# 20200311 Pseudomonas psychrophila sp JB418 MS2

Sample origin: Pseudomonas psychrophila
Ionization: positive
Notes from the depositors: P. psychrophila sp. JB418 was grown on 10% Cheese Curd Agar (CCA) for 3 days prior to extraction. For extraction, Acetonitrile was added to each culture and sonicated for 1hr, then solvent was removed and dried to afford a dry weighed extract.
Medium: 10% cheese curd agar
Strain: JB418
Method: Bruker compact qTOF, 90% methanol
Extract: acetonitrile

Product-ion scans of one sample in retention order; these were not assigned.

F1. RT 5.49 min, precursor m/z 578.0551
(169.133) 56
(181.100) 19
(197.126) 15
(231.166) 23
(233.165) 100
(234.167) 18
(241.081) 16
(249.156) 33
(261.162) 89
(262.165) 20
(333.181) 26
(374.252) 41
(395.176) 16
(405.224) 20
(421.176) 14
(505.606) 35
(505.946) 36
(506.290) 22

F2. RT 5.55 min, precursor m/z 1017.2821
(155.087) 47
(169.135) 74
(173.129) 100
(181.097) 30
(183.152) 51
(195.113) 41
(197.129) 53
(201.123) 49
(211.144) 29
(217.133) 58
(226.120) 39
(227.104) 92
(249.125) 31
(300.193) 61
(326.169) 30
(340.158) 47
(475.228) 45
(583.323) 39

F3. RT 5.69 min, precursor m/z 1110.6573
(155.085) 42
(169.134) 83
(181.097) 36
(183.150) 83
(195.112) 34
(197.130) 74
(199.108) 54
(201.128) 29
(211.146) 67
(212.103) 31
(217.135) 91
(226.118) 100
(227.105) 58
(245.130) 58
(326.174) 33
(342.177) 32
(475.221) 83
(583.333) 34

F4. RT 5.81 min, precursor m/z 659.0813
(162.093) 59
(169.140) 23
(183.147) 31
(212.124) 24
(230.118) 24
(231.168) 26
(261.157) 34
(275.176) 43
(292.135) 21
(303.169) 59
(353.173) 21
(359.203) 22
(405.208) 31
(414.701) 21
(505.607) 100
(505.938) 69
(506.282) 38
(638.341) 30

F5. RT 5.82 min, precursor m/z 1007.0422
(155.081) 50
(169.135) 53
(173.129) 63
(183.150) 82
(195.114) 53
(201.123) 93
(212.100) 60
(217.132) 97
(226.117) 76
(227.111) 64
(245.127) 79
(252.136) 43
(326.169) 48
(340.164) 59
(391.228) 42
(475.217) 100
(476.216) 52
(583.350) 66

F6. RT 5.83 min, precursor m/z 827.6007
(150.059) 24
(167.090) 21
(167.120) 24
(169.137) 21
(173.133) 63
(195.124) 22
(198.125) 26
(201.125) 100
(211.142) 35
(235.148) 34
(269.058) 23
(300.193) 35
(340.158) 25
(368.105) 23
(463.257) 31
(544.805) 20
(560.317) 21
(769.368) 21

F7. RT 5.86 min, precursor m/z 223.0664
(144.968) 10
(145.006) 13
(151.028) 8
(159.972) 8
(164.986) 11
(165.035) 14
(182.973) 8
(189.021) 10
(191.002) 76
(192.000) 24
(192.027) 8
(196.984) 11
(207.031) 40
(208.033) 8
(209.011) 100
(210.011) 13
(211.005) 14
(215.994) 8

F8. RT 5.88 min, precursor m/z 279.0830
(145.964) 4
(147.932) 4
(149.021) 5
(151.104) 4
(152.083) 5
(153.965) 5
(157.020) 6
(166.941) 4
(171.039) 9
(172.871) 5
(173.053) 12
(184.998) 7
(201.047) 100
(202.047) 17
(209.001) 4
(219.059) 25
(233.072) 19
(234.077) 4

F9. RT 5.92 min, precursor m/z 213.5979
(144.996) 15
(146.995) 17
(147.939) 13
(148.978) 12
(149.034) 11
(149.939) 100
(149.994) 11
(151.939) 44
(152.995) 19
(154.081) 14
(155.016) 26
(161.002) 15
(163.957) 53
(165.959) 15
(166.980) 17
(168.992) 17
(169.035) 25
(210.044) 13

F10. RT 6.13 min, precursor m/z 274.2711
(146.965) 40
(149.022) 42
(154.020) 23
(164.949) 23
(165.914) 26
(169.961) 24
(189.023) 34
(196.136) 27
(200.877) 31
(212.239) 47
(218.966) 23
(228.064) 26
(230.246) 35
(239.912) 25
(249.950) 24
(256.264) 100
(257.274) 34
(267.877) 26

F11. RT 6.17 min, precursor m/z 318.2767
(144.949) 4
(162.875) 4
(166.981) 4
(180.980) 4
(192.837) 4
(198.861) 10
(203.146) 20
(205.107) 4
(208.836) 7
(210.846) 6
(214.882) 7
(219.069) 4
(219.173) 100
(220.176) 13
(220.853) 5
(226.852) 6
(297.794) 4
(311.857) 4

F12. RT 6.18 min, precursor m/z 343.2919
(150.107) 6
(152.921) 8
(163.007) 6
(165.969) 9
(183.181) 19
(188.050) 7
(188.905) 10
(207.067) 6
(221.949) 9
(226.886) 6
(240.236) 100
(241.237) 14
(242.241) 8
(244.104) 9
(264.977) 7
(267.912) 9
(272.097) 6
(290.089) 6

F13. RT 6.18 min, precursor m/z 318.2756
(145.104) 6
(169.966) 5
(180.846) 4
(191.835) 5
(198.861) 4
(203.142) 17
(203.163) 8
(204.144) 5
(208.848) 6
(209.041) 5
(213.871) 5
(218.849) 3
(219.175) 100
(220.179) 16
(224.924) 4
(226.844) 6
(231.118) 4
(244.881) 4

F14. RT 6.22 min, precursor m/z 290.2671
(147.981) 11
(156.885) 9
(161.063) 9
(162.876) 10
(167.145) 9
(198.871) 8
(207.111) 7
(208.884) 10
(208.908) 10
(211.228) 8
(214.865) 7
(217.009) 16
(221.814) 8
(228.914) 9
(242.247) 100
(243.246) 24
(272.250) 14
(286.229) 10

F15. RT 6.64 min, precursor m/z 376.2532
(191.123) 13
(208.156) 11
(209.128) 56
(218.125) 28
(219.124) 13
(238.883) 10
(275.173) 17
(276.181) 14
(283.337) 13
(292.200) 79
(293.194) 25
(302.185) 100
(302.864) 12
(303.183) 16
(308.948) 12
(335.168) 12
(354.207) 11
(355.234) 11

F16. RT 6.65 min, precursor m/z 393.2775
(156.874) 4
(180.884) 5
(208.158) 5
(209.129) 8
(212.878) 4
(215.786) 4
(238.877) 5
(252.869) 4
(275.171) 6
(292.196) 22
(292.225) 11
(293.192) 24
(302.195) 15
(307.138) 7
(358.253) 5
(376.259) 100
(377.262) 18
(378.268) 4

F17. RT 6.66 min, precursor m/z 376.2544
(178.849) 8
(180.925) 8
(208.145) 21
(209.129) 46
(218.130) 28
(219.126) 11
(259.187) 9
(275.175) 20
(292.203) 77
(293.187) 37
(294.183) 16
(302.187) 82
(303.186) 11
(305.289) 9
(334.213) 9
(335.169) 17
(358.246) 16
(376.257) 100

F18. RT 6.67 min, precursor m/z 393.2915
(162.879) 5
(172.969) 3
(205.120) 3
(209.127) 7
(219.136) 4
(260.837) 4
(264.882) 4
(275.177) 3
(292.201) 12
(293.189) 10
(294.219) 3
(299.093) 6
(302.181) 14
(303.189) 4
(309.177) 4
(358.246) 4
(376.255) 100
(377.263) 21

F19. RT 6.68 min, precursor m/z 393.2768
(195.050) 6
(206.939) 5
(209.121) 10
(218.130) 6
(223.020) 5
(250.991) 6
(264.890) 6
(292.200) 20
(292.860) 6
(293.182) 15
(294.190) 9
(302.179) 22
(303.196) 7
(335.814) 5
(358.253) 6
(376.258) 100
(377.263) 22
(378.251) 5

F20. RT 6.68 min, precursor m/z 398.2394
(152.946) 6
(155.041) 5
(186.948) 7
(190.957) 5
(194.879) 6
(204.203) 6
(216.841) 6
(220.870) 6
(227.003) 6
(245.081) 6
(250.908) 6
(255.016) 6
(255.812) 7
(270.067) 7
(273.949) 7
(315.992) 7
(368.391) 6
(398.242) 100

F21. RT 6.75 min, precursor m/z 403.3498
(164.986) 11
(170.928) 8
(172.883) 9
(186.947) 8
(192.831) 7
(209.024) 7
(223.062) 7
(229.905) 7
(259.833) 7
(262.843) 8
(269.888) 7
(272.804) 10
(298.273) 100
(299.278) 31
(300.279) 8
(331.157) 7
(342.118) 8
(357.360) 10

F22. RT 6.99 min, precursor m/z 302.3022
(149.942) 12
(151.935) 13
(154.933) 12
(157.975) 11
(161.123) 11
(161.931) 12
(162.976) 12
(173.125) 12
(189.026) 11
(190.014) 13
(199.907) 11
(202.928) 14
(203.959) 13
(258.289) 25
(259.890) 11
(284.292) 67
(285.295) 28
(302.300) 100

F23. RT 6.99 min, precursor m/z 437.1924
(147.034) 12
(147.987) 17
(162.879) 12
(181.073) 10
(188.836) 10
(192.989) 10
(201.039) 11
(203.061) 9
(228.865) 11
(238.129) 10
(244.983) 10
(266.027) 9
(268.117) 9
(275.868) 12
(282.843) 10
(321.888) 9
(358.272) 10
(437.194) 100

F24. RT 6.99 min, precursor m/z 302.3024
(150.934) 7
(160.080) 7
(169.035) 8
(172.004) 6
(189.017) 9
(189.879) 8
(190.894) 8
(213.884) 7
(214.891) 7
(216.983) 7
(224.899) 7
(231.011) 7
(240.268) 13
(242.891) 7
(258.269) 9
(284.297) 34
(285.312) 10
(302.307) 100

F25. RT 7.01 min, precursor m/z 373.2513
(152.073) 8
(166.008) 9
(175.993) 8
(190.885) 24
(201.862) 10
(208.885) 15
(218.866) 15
(219.837) 9
(226.889) 13
(234.894) 8
(236.880) 9
(257.062) 9
(271.883) 8
(281.151) 8
(307.130) 8
(330.150) 8
(333.191) 14
(373.256) 100

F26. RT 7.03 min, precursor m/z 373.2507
(161.017) 8
(172.893) 7
(174.889) 7
(190.874) 11
(190.890) 10
(200.866) 14
(208.883) 13
(218.869) 32
(229.146) 8
(236.873) 29
(254.889) 8
(256.874) 12
(268.263) 100
(269.271) 46
(281.048) 8
(284.874) 9
(305.161) 7
(333.159) 8

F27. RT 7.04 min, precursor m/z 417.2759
(160.008) 37
(174.030) 27
(180.887) 28
(182.946) 30
(187.885) 26
(195.988) 51
(200.876) 45
(222.096) 26
(252.906) 52
(254.897) 35
(270.246) 100
(284.862) 30
(291.947) 28
(305.809) 31
(315.027) 31
(329.906) 31
(338.302) 30
(362.741) 27

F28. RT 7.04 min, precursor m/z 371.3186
(158.894) 4
(173.865) 5
(187.011) 5
(200.872) 4
(202.945) 4
(208.879) 10
(216.868) 7
(218.873) 9
(236.879) 8
(237.049) 5
(237.934) 5
(244.883) 5
(254.891) 7
(268.264) 100
(269.267) 12
(272.130) 5
(285.010) 4
(293.994) 5

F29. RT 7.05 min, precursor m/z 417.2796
(160.008) 15
(172.879) 7
(173.872) 8
(178.016) 19
(179.877) 8
(187.812) 7
(189.071) 7
(192.041) 9
(194.992) 7
(195.983) 19
(241.155) 8
(270.241) 66
(271.236) 11
(278.927) 9
(341.173) 7
(342.166) 12
(342.217) 8
(417.281) 100

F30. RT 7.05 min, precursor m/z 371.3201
(147.964) 6
(172.866) 9
(173.871) 7
(190.881) 7
(193.951) 6
(204.899) 6
(212.901) 8
(213.038) 7
(216.891) 9
(218.866) 14
(224.088) 7
(233.894) 11
(234.883) 6
(236.876) 10
(237.885) 7
(260.864) 6
(268.262) 100
(269.266) 19

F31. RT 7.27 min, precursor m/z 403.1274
(149.061) 100
(150.063) 25
(156.023) 7
(167.030) 12
(173.876) 6
(177.001) 7
(234.052) 7
(235.079) 8
(241.119) 13
(241.139) 11
(257.980) 9
(259.138) 10
(269.124) 9
(277.143) 12
(280.008) 7
(291.187) 7
(318.819) 8
(334.821) 7

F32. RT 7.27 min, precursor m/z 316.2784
(149.061) 100
(150.063) 9
(169.971) 7
(175.872) 7
(176.892) 6
(180.844) 9
(182.942) 9
(192.844) 12
(198.904) 9
(200.890) 7
(210.889) 11
(225.047) 9
(230.988) 7
(240.860) 7
(241.062) 8
(244.857) 6
(255.227) 20
(270.847) 11

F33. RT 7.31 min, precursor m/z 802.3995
(152.072) 25
(188.096) 8
(210.008) 7
(220.041) 11
(227.045) 6
(253.010) 7
(294.093) 11
(308.825) 7
(337.276) 100
(337.346) 6
(338.276) 20
(339.282) 6
(538.306) 15
(539.301) 8
(556.310) 51
(557.330) 12
(568.318) 7
(586.317) 10

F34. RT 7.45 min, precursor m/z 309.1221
(149.006) 19
(150.994) 12
(151.019) 26
(153.034) 26
(154.984) 13
(155.019) 38
(157.029) 12
(165.013) 17
(165.036) 13
(169.029) 16
(179.053) 100
(180.055) 21
(187.004) 16
(225.058) 11
(243.063) 12
(245.084) 14
(263.095) 17
(277.104) 13

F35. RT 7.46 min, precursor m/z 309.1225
(147.010) 14
(151.000) 15
(151.022) 25
(153.038) 22
(155.019) 25
(165.015) 15
(168.997) 11
(171.052) 13
(179.053) 100
(180.056) 16
(181.068) 11
(223.040) 14
(225.060) 27
(227.066) 13
(243.063) 17
(245.088) 19
(263.096) 28
(281.102) 10

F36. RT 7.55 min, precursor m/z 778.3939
(152.077) 31
(188.090) 21
(205.011) 13
(216.967) 15
(220.036) 12
(277.304) 13
(294.075) 12
(302.854) 12
(313.275) 100
(314.277) 28
(428.246) 13
(514.297) 15
(515.304) 13
(532.314) 66
(533.305) 17
(535.162) 12
(563.315) 16
(580.319) 12

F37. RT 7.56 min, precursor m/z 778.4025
(152.073) 36
(153.069) 7
(220.047) 12
(259.170) 7
(267.003) 8
(299.214) 6
(313.274) 100
(314.281) 14
(389.160) 7
(435.279) 7
(514.297) 18
(532.302) 65
(533.300) 23
(562.305) 12
(563.302) 10
(564.345) 7
(564.380) 7
(759.440) 8

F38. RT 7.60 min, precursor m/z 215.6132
(148.969) 10
(149.941) 100
(150.945) 11
(151.938) 18
(152.949) 9
(157.013) 10
(159.008) 8
(163.956) 22
(163.974) 9
(164.968) 8
(165.953) 18
(167.953) 12
(169.108) 9
(175.112) 8
(184.987) 9
(185.056) 10
(192.133) 9
(194.080) 9

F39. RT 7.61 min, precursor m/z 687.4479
(144.992) 12
(154.004) 12
(161.006) 12
(165.035) 16
(335.165) 29
(351.174) 13
(353.171) 41
(369.195) 14
(371.185) 100
(372.186) 33
(385.208) 25
(388.199) 12
(389.197) 82
(390.195) 29
(401.227) 16
(403.218) 32
(404.221) 18
(405.244) 12

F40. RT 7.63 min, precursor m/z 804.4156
(159.113) 4
(165.014) 4
(203.034) 5
(220.036) 24
(220.069) 5
(250.046) 6
(268.060) 6
(339.289) 100
(340.293) 26
(340.344) 7
(341.288) 7
(353.148) 4
(394.433) 4
(508.497) 4
(535.096) 4
(537.831) 5
(558.316) 5
(605.461) 4

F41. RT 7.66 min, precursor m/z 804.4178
(166.003) 6
(178.065) 5
(188.109) 5
(193.036) 6
(220.037) 24
(221.121) 6
(268.061) 10
(320.860) 6
(330.793) 6
(339.291) 100
(340.290) 23
(341.289) 11
(400.197) 6
(437.429) 6
(504.607) 6
(571.938) 6
(619.446) 6
(682.622) 6

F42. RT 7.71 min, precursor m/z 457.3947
(158.084) 51
(175.141) 15
(183.046) 15
(203.005) 13
(233.804) 12
(254.776) 13
(270.815) 13
(280.237) 14
(282.270) 13
(302.005) 12
(334.210) 13
(345.940) 13
(377.400) 15
(380.303) 34
(380.351) 13
(398.321) 57
(399.326) 19
(457.396) 100

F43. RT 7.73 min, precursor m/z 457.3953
(158.082) 40
(159.086) 6
(164.972) 3
(217.984) 5
(219.987) 5
(244.024) 4
(282.281) 4
(302.061) 3
(338.310) 6
(347.396) 4
(380.315) 28
(381.319) 6
(398.326) 58
(399.325) 16
(399.376) 5
(400.336) 3
(439.389) 3
(457.400) 100

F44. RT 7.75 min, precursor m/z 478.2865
(162.994) 13
(173.098) 13
(173.964) 12
(180.921) 16
(184.077) 15
(190.872) 14
(194.886) 15
(260.875) 14
(286.344) 16
(297.890) 14
(306.283) 16
(324.808) 15
(337.272) 100
(339.365) 15
(370.898) 21
(386.976) 13
(409.138) 12
(412.933) 15

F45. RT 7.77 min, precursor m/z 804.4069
(152.073) 43
(170.084) 8
(188.091) 12
(206.103) 5
(220.040) 12
(250.045) 5
(294.074) 10
(324.082) 5
(339.291) 100
(340.291) 24
(540.311) 17
(541.322) 6
(558.325) 64
(559.318) 21
(570.317) 4
(588.326) 9
(589.346) 4
(606.340) 7

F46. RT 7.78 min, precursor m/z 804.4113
(152.071) 38
(188.090) 8
(206.103) 7
(220.036) 13
(294.075) 8
(339.289) 100
(340.295) 28
(341.291) 5
(350.148) 5
(480.313) 4
(540.311) 15
(540.357) 6
(541.332) 5
(558.316) 62
(559.323) 21
(560.322) 6
(588.330) 11
(589.335) 4

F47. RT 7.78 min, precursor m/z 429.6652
(170.916) 28
(180.911) 46
(184.928) 23
(186.966) 32
(188.926) 23
(189.934) 22
(223.938) 31
(225.957) 29
(226.935) 27
(238.049) 23
(239.967) 22
(254.998) 23
(273.958) 22
(281.977) 23
(311.990) 23
(339.284) 100
(339.325) 22
(396.004) 26

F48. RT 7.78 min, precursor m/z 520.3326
(166.067) 7
(180.882) 6
(184.074) 100
(185.070) 9
(190.864) 6
(197.105) 5
(256.973) 7
(278.809) 5
(295.083) 5
(337.288) 8
(359.081) 6
(374.306) 8
(377.838) 7
(397.355) 7
(463.527) 6
(502.349) 11
(502.422) 8
(520.336) 11

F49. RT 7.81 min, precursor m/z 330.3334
(156.876) 42
(172.863) 79
(172.880) 45
(173.103) 29
(184.963) 29
(190.874) 100
(193.862) 30
(194.901) 44
(200.881) 65
(205.095) 34
(206.893) 43
(208.886) 62
(220.882) 38
(240.906) 29
(276.845) 37
(292.826) 39
(312.337) 92
(313.360) 30

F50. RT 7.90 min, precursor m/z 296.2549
(149.129) 16
(151.003) 11
(153.130) 12
(155.142) 21
(165.021) 13
(169.119) 100
(170.126) 12
(174.992) 13
(178.967) 11
(181.894) 10
(183.020) 10
(184.958) 12
(192.999) 11
(195.978) 12
(199.006) 12
(213.956) 16
(226.924) 11
(265.022) 11

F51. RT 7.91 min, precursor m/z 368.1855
(151.021) 14
(163.025) 19
(165.038) 11
(179.051) 14
(201.024) 11
(241.053) 10
(305.137) 19
(307.136) 100
(308.144) 21
(309.151) 65
(310.162) 12
(324.329) 12
(325.145) 44
(327.163) 63
(328.158) 13
(339.161) 31
(341.175) 29
(342.182) 10

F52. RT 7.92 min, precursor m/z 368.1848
(151.020) 21
(153.021) 13
(165.037) 12
(179.050) 22
(207.085) 13
(252.074) 12
(271.091) 13
(305.114) 22
(307.133) 100
(308.139) 20
(309.153) 83
(310.149) 12
(325.147) 32
(326.162) 21
(327.160) 77
(328.158) 15
(339.167) 16
(341.176) 32

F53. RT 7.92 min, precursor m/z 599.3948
(146.990) 7
(151.992) 6
(153.013) 6
(165.002) 7
(167.013) 9
(227.048) 7
(307.144) 8
(307.181) 5
(308.150) 8
(309.150) 91
(310.148) 21
(310.179) 9
(326.155) 6
(327.161) 100
(328.161) 24
(341.177) 23
(342.176) 11
(343.156) 6

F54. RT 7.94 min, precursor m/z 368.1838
(151.994) 18
(165.038) 19
(167.014) 12
(173.017) 14
(193.062) 21
(255.077) 14
(257.088) 14
(305.122) 32
(307.136) 90
(308.141) 18
(308.175) 17
(309.150) 100
(323.137) 23
(325.145) 53
(326.146) 17
(327.160) 87
(339.162) 12
(341.173) 26

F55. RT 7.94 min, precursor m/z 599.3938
(146.994) 12
(155.010) 8
(159.972) 8
(166.007) 8
(167.009) 7
(181.051) 8
(196.019) 7
(308.141) 10
(309.151) 100
(310.158) 20
(326.177) 8
(327.165) 71
(328.165) 21
(329.163) 9
(340.172) 10
(341.174) 12
(341.208) 14
(342.172) 7

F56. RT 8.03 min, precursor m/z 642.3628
(152.072) 20
(170.078) 11
(188.092) 31
(189.098) 11
(206.102) 12
(206.123) 11
(220.040) 8
(266.961) 7
(276.061) 8
(325.779) 8
(339.284) 100
(340.289) 31
(341.289) 9
(382.822) 7
(443.744) 7
(511.850) 7
(558.321) 17
(558.364) 11

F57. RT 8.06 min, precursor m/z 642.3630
(152.072) 12
(164.125) 10
(186.026) 9
(188.093) 38
(206.106) 14
(212.029) 10
(212.953) 11
(220.034) 20
(278.838) 9
(294.073) 10
(324.099) 11
(333.146) 10
(339.288) 100
(340.289) 37
(459.937) 9
(460.488) 9
(462.918) 9
(472.801) 9

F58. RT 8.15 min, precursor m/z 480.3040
(149.134) 19
(163.147) 23
(190.849) 8
(191.179) 14
(215.984) 8
(234.932) 7
(265.243) 8
(275.057) 10
(291.797) 7
(296.325) 9
(308.290) 15
(308.344) 12
(309.298) 8
(316.892) 10
(339.285) 100
(340.301) 16
(389.801) 8
(434.792) 8

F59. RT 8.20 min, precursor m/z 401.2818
(161.112) 10
(165.011) 6
(179.035) 5
(186.845) 6
(214.972) 5
(222.864) 5
(226.926) 5
(238.051) 5
(249.034) 5
(257.935) 5
(267.910) 7
(283.265) 100
(284.263) 19
(284.893) 6
(303.116) 5
(314.789) 5
(340.824) 5
(359.183) 6

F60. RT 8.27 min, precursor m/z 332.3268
(155.991) 10
(169.038) 11
(183.011) 9
(189.871) 9
(190.872) 11
(193.011) 10
(194.094) 16
(208.893) 17
(217.812) 12
(218.864) 13
(219.884) 10
(222.898) 18
(240.269) 100
(241.276) 41
(242.279) 10
(265.895) 11
(267.862) 11
(268.903) 10

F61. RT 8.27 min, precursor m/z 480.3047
(145.105) 10
(152.069) 13
(201.051) 16
(203.026) 16
(256.858) 9
(276.068) 11
(308.302) 9
(322.273) 10
(326.794) 9
(327.766) 10
(339.288) 100
(339.385) 15
(340.290) 13
(343.027) 10
(359.007) 13
(359.829) 12
(376.324) 12
(397.872) 10

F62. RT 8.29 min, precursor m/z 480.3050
(155.007) 4
(173.025) 5
(265.252) 6
(308.296) 12
(309.304) 2
(339.293) 100
(340.292) 22
(340.372) 2

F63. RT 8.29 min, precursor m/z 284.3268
(144.982) 12
(146.993) 9
(150.986) 12
(151.020) 11
(152.060) 9
(152.941) 9
(155.094) 9
(164.984) 13
(166.999) 16
(170.914) 15
(180.852) 13
(186.876) 14
(198.119) 10
(204.897) 14
(207.087) 12
(220.867) 16
(220.932) 9
(284.330) 100

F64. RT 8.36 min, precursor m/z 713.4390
(152.068) 79
(199.091) 72
(204.029) 83
(289.861) 92
(365.155) 79
(385.947) 71
(391.871) 72
(444.437) 68
(449.053) 73
(480.812) 76
(490.756) 72
(501.954) 75
(515.319) 100
(529.054) 73
(565.741) 89
(572.731) 76
(663.104) 65
(697.563) 75

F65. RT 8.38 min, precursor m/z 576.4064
(147.081) 26
(149.094) 13
(155.013) 13
(165.089) 84
(177.115) 41
(209.129) 13
(233.192) 74
(234.194) 21
(259.205) 13
(277.217) 100
(278.219) 27
(321.246) 31
(322.806) 13
(327.186) 14
(358.365) 13
(374.821) 13
(396.917) 14
(412.791) 14

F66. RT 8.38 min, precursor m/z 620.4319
(147.081) 27
(148.982) 14
(149.942) 14
(157.109) 14
(165.093) 42
(176.042) 16
(177.114) 43
(193.124) 20
(209.119) 22
(233.188) 90
(234.185) 17
(254.252) 15
(277.217) 100
(278.218) 21
(318.739) 15
(321.238) 20
(379.812) 15
(464.233) 16

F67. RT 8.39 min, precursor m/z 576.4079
(147.084) 80
(149.095) 29
(163.127) 19
(165.094) 52
(166.096) 14
(177.112) 59
(178.132) 22
(186.044) 15
(233.189) 84
(233.224) 32
(234.191) 24
(234.224) 15
(244.993) 14
(267.954) 15
(277.218) 100
(278.221) 25
(398.228) 16
(459.131) 15

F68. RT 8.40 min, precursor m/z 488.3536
(147.074) 11
(163.114) 18
(165.093) 56
(166.089) 12
(175.876) 14
(177.112) 46
(201.817) 12
(230.075) 13
(233.188) 100
(234.188) 22
(271.175) 19
(277.217) 41
(314.964) 12
(335.170) 17
(337.816) 14
(359.204) 14
(359.915) 16
(407.831) 12

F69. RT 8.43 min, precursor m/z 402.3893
(149.039) 10
(149.995) 10
(150.114) 93
(168.030) 10
(182.012) 9
(188.833) 9
(229.006) 8
(252.021) 8
(261.029) 18
(270.037) 18
(283.271) 24
(284.053) 13
(293.138) 11
(326.341) 14
(343.371) 9
(358.369) 29
(359.380) 20
(402.391) 100

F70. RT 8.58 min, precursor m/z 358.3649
(151.938) 13
(166.984) 11
(172.081) 9
(173.869) 10
(213.870) 9
(215.084) 10
(219.880) 12
(246.860) 11
(254.035) 14
(254.897) 11
(271.007) 9
(278.973) 11
(293.851) 10
(325.319) 12
(340.348) 25
(340.397) 9
(341.362) 13
(358.368) 100

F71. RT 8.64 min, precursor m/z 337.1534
(151.021) 100
(153.001) 52
(153.039) 43
(155.013) 55
(165.037) 50
(167.013) 40
(169.029) 41
(174.991) 56
(179.050) 74
(185.010) 34
(205.068) 84
(207.094) 36
(253.092) 57
(255.103) 61
(271.096) 100
(273.111) 54
(285.116) 63
(291.125) 96

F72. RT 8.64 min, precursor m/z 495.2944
(150.997) 15
(155.984) 15
(159.982) 27
(167.986) 16
(169.998) 22
(174.003) 26
(184.022) 15
(188.014) 39
(202.030) 36
(254.098) 22
(255.106) 54
(273.118) 53
(274.129) 17
(291.129) 48
(305.148) 27
(309.134) 25
(373.151) 15
(493.318) 100

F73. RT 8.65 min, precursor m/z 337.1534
(151.021) 44
(153.035) 26
(155.017) 37
(156.999) 29
(165.037) 41
(168.997) 40
(179.055) 100
(183.008) 26
(205.066) 29
(207.082) 54
(251.072) 44
(253.087) 82
(255.104) 52
(269.084) 30
(271.100) 64
(273.115) 45
(283.096) 33
(291.126) 73

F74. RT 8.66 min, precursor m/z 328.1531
(147.089) 12
(151.079) 10
(169.066) 18
(186.230) 37
(187.225) 17
(190.869) 12
(206.163) 13
(211.878) 10
(221.127) 12
(239.135) 15
(243.148) 10
(244.902) 10
(254.944) 10
(259.846) 13
(276.773) 11
(291.111) 10
(304.191) 23
(326.379) 100
